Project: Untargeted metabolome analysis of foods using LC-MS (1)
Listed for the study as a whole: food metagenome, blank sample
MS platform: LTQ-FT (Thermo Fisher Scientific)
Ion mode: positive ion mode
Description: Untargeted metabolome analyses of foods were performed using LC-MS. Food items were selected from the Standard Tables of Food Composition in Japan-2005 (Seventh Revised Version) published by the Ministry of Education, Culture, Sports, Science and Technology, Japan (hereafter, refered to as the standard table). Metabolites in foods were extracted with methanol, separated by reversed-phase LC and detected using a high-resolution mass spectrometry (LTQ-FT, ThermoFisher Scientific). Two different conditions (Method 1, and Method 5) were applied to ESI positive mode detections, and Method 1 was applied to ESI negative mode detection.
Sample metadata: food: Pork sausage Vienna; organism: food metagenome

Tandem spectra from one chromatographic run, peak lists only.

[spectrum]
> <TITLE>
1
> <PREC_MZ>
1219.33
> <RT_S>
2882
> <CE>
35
mz	Height
986.0554	0.211
1122.0518	0.069
1124.5762	0.258
1132.0736	0.119
1134.9202	0.462
1148.7935	0.442
1155.1072	0.069
1157.8741	0.069
1159.1023	1.000
1166.5188	0.103
1169.2981	0.566
1173.2812	0.135
1179.9799	0.075
1194.1368	0.059

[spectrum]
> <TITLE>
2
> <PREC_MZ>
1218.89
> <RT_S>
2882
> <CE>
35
mz	Height
936.7952	0.073
940.8640	0.158
985.6105	0.125
1069.7168	0.113
1100.2419	0.099
1120.4589	0.100
1134.5957	0.277
1135.9631	0.067
1138.4395	0.191
1148.7280	0.494
1149.9600	0.182
1158.9645	0.172
1169.0396	1.000
1173.7531	0.138

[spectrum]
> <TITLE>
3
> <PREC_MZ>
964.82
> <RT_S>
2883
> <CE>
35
mz	Height
359.8530	0.223
573.5143	0.194
585.8016	0.152
704.5261	0.197
761.7902	0.193
768.5906	0.153
824.4462	0.154
885.8664	0.179
894.9009	0.215
914.7075	0.364
916.2726	0.310
930.2186	0.335
931.2076	1.000
931.8994	0.328

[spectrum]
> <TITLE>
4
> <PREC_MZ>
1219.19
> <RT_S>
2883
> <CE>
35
mz	Height
935.9188	0.140
1010.7427	0.150
1043.0071	0.209
1092.6245	0.184
1124.4846	0.672
1134.5276	0.644
1148.8567	0.294
1159.0059	1.000
1159.7715	0.129
1169.0212	0.873
1170.1848	0.173
1183.0669	0.154
1193.1736	0.132
1199.8992	0.129

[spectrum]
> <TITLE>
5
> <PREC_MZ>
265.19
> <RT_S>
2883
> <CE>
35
mz	Height
201.0946	0.283
218.1440	1.000
219.2020	0.140

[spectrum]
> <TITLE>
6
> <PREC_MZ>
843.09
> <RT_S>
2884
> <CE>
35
mz	Height
463.0742	0.294
591.6030	0.347
604.6205	0.284
681.7613	0.689
694.7731	0.403
707.1306	0.309
713.9162	0.548
764.0053	0.352
777.5106	0.348
798.4602	0.289
810.3809	1.000
813.5489	0.331
822.4995	0.414
833.1445	0.487

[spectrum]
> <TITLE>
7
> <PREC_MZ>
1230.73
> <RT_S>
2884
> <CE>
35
mz	Height
960.6581	0.166
961.2631	0.092
1056.2581	0.115
1131.5807	0.105
1136.1284	0.250
1143.5886	0.213
1145.9702	0.560
1147.1682	0.067
1152.1287	0.125
1160.1958	1.000
1170.2916	0.762
1180.8533	0.065
1186.7328	0.202
1214.0385	0.125

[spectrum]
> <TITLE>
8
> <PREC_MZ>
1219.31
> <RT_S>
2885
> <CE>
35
mz	Height
941.0148	0.225
986.3347	0.117
1098.5879	0.095
1112.8174	0.169
1124.3347	0.128
1125.0366	0.134
1134.7238	0.741
1139.0662	0.068
1145.9241	0.098
1149.0956	0.487
1156.4023	0.109
1159.2257	1.000
1169.0681	0.511
1193.6411	0.134

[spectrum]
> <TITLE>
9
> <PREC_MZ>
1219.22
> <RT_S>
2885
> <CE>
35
mz	Height
985.6631	0.199
1043.2699	0.114
1112.2546	0.116
1120.7018	0.185
1122.0168	0.089
1124.5574	0.259
1134.6570	0.656
1138.3418	0.151
1148.9547	0.837
1156.5757	0.155
1158.7258	0.178
1159.3435	0.638
1169.1252	1.000
1193.1031	0.095

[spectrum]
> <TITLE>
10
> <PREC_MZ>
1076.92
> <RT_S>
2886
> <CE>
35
mz	Height
411.2553	0.082
847.3557	0.089
887.4823	0.100
912.5205	0.282
986.4801	0.197
990.8795	0.286
1002.9664	1.000
1015.1313	0.365
1017.6368	0.944
1023.5073	0.134
1032.3315	0.086
1033.3730	0.307
1038.3092	0.591
1048.0872	0.125

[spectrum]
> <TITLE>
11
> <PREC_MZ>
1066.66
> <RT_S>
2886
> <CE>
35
mz	Height
350.3684	0.030
373.1364	0.081
549.1736	0.057
823.4227	0.025
869.8625	0.046
932.4972	0.148
992.8654	1.000
993.8114	0.073
1006.0101	0.113
1008.1018	0.057
1014.2534	0.347
1017.2383	0.191
1024.6776	0.514
1043.0082	0.584

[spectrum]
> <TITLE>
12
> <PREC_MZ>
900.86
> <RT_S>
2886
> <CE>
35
mz	Height
646.5339	0.163
657.4925	0.855
707.6547	0.245
782.6429	0.231
819.8972	0.372
820.5231	0.223
823.4318	0.475
864.9516	0.216
867.8514	0.946
876.4903	0.265
880.1342	0.696
882.3365	0.271
883.0790	1.000
883.9833	0.789

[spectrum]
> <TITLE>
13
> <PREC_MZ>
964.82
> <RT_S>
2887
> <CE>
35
mz	Height
777.7181	1.000
797.2448	0.421
817.3988	0.583
858.8658	0.513
865.0591	0.467
896.1172	0.640
928.7430	0.944
931.8488	0.751
938.8128	0.670
940.5518	0.380
944.2544	0.455
946.5493	0.422
951.1819	0.993
952.1592	0.704

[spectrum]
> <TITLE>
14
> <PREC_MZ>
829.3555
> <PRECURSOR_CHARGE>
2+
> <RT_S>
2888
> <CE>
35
mz	Height
278.9835	0.183
284.1610	0.247
698.7641	0.470
725.7854	0.581
732.3257	0.294
783.4265	0.181
799.9879	0.255
800.8765	0.612
884.0814	0.261
945.5479	1.000
1038.0475	0.495
1176.0305	0.188
1308.2465	0.414
1379.7288	0.406

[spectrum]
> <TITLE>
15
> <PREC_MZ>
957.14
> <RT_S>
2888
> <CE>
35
mz	Height
432.4991	0.185
677.4136	0.114
689.1287	0.177
726.4865	0.169
794.6268	0.096
882.2038	0.120
891.5515	0.433
893.6201	0.122
910.1012	0.496
924.5719	0.373
925.5159	0.161
926.8498	0.153
928.7934	1.000
938.6028	0.141

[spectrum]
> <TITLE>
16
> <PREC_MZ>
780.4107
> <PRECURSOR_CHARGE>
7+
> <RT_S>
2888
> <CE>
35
mz	Height
749.5527	0.143
763.6668	0.142
799.3013	0.153
822.3885	0.148
860.9158	0.176
906.8784	0.149
936.4533	0.184
1044.5002	0.155
1934.5159	0.266
1946.6273	0.219
1976.1603	0.192
1979.4830	1.000
1980.4656	0.332
1992.2137	0.470

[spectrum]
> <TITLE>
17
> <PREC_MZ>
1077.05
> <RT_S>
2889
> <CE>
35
mz	Height
318.2538	0.100
866.7295	0.877
911.1979	0.078
931.5121	0.432
935.3102	0.737
936.1904	0.476
955.8741	0.254
1005.6327	1.000
1016.0634	0.453
1026.5004	0.163
1033.1777	0.490
1054.3730	0.951
1055.9463	0.132
1059.0283	0.821

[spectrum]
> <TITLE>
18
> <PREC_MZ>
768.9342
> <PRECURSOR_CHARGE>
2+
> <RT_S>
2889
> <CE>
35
mz	Height
327.1453	0.154
440.2371	0.110
549.4486	0.240
606.0236	0.141
662.7052	0.061
664.5545	0.086
745.5179	0.057
898.8682	0.040
943.5627	0.037
1097.7087	1.000
1098.7926	0.112
1210.9260	0.072
1211.8104	0.061
1323.7443	0.084

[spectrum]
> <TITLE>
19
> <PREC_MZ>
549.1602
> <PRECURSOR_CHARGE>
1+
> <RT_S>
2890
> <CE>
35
mz	Height
271.1306	1.000
403.1707	0.262

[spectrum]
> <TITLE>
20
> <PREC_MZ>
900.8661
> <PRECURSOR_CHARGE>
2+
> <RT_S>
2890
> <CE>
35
mz	Height
657.8130	0.260
854.5850	0.227
873.2318	0.210
874.6694	0.333
880.5853	0.372
909.2999	0.285
925.4765	0.346
926.0821	0.491
955.9229	0.286
963.4079	0.889
1057.8689	1.000
1073.6394	0.265
1109.7783	0.283
1130.7148	0.249

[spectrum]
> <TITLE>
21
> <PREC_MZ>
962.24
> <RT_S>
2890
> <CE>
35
mz	Height
655.1924	0.479
667.3766	0.504
695.6048	0.508
763.6591	0.300
815.5748	0.586
820.9004	0.335
855.5679	0.626
908.6008	0.674
926.1956	0.251
927.6927	1.000
943.4598	0.375
945.2841	0.768
947.2354	0.436
955.0781	0.575

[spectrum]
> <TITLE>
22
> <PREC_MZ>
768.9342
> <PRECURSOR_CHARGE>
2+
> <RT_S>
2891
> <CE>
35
mz	Height
327.1798	0.183
440.1741	0.169
549.3858	0.251
606.0580	0.333
662.3895	0.162
663.0623	0.169
760.3077	0.084
803.3832	0.071
1045.6465	0.097
1097.6304	1.000
1098.7063	0.614
1099.5829	0.087
1210.6488	0.123
1211.8618	0.136

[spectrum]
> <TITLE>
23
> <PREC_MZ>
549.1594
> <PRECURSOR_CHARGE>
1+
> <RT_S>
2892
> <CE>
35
mz	Height
271.1537	1.000
313.2327	0.024
385.1016	0.035
403.1370	0.231
417.2194	0.021
525.7620	0.029

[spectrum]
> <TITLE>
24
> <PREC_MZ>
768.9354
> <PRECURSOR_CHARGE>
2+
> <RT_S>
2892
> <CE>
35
mz	Height
327.3237	0.149
339.1556	0.066
440.3376	0.186
492.3460	0.081
606.3708	0.107
746.6055	0.085
805.3264	0.067
815.3009	0.075
890.2159	0.134
890.9314	0.089
891.8382	0.109
1097.6693	1.000
1098.7852	0.256
1210.5303	0.242

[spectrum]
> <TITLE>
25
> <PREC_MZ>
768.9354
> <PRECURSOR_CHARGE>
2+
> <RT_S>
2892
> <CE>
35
mz	Height
327.2888	0.155
440.1857	0.124
549.6291	0.238
606.1633	0.247
662.3571	0.076
760.5456	0.042
943.5939	0.063
944.5768	0.043
1097.7223	1.000
1098.7318	0.611
1099.7349	0.084
1210.7085	0.185
1211.6429	0.117
1324.0514	0.043

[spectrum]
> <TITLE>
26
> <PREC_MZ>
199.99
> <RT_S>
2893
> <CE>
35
mz	Height
86.0326	0.036
100.0721	0.020
122.0966	0.100
123.8984	0.021
127.9090	0.037
158.9079	1.000
177.0977	0.033
182.0108	0.108

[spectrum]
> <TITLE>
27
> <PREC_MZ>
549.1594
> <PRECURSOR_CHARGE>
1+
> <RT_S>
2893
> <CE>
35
mz	Height
271.0673	1.000
272.0908	0.538
403.1230	0.286
404.0771	0.118
531.3035	0.021
534.8470	0.022

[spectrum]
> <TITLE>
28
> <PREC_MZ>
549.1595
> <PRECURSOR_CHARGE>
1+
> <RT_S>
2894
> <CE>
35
mz	Height
271.0577	1.000
403.0565	0.254

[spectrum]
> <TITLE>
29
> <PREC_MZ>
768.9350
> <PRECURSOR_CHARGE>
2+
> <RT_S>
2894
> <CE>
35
mz	Height
327.0740	0.140
440.1158	0.188
549.4288	0.056
606.0668	0.167
662.4976	0.099
803.1523	0.051
891.2999	0.068
943.8242	0.058
1013.1907	0.050
1097.6517	1.000
1098.7329	0.266
1210.7441	0.207
1211.7306	0.070
1323.9843	0.060

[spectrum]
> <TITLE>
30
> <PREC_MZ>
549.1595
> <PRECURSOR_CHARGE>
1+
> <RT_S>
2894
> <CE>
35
mz	Height
271.0815	1.000
272.1620	0.486
403.1524	0.268
404.1489	0.144
540.9268	0.026
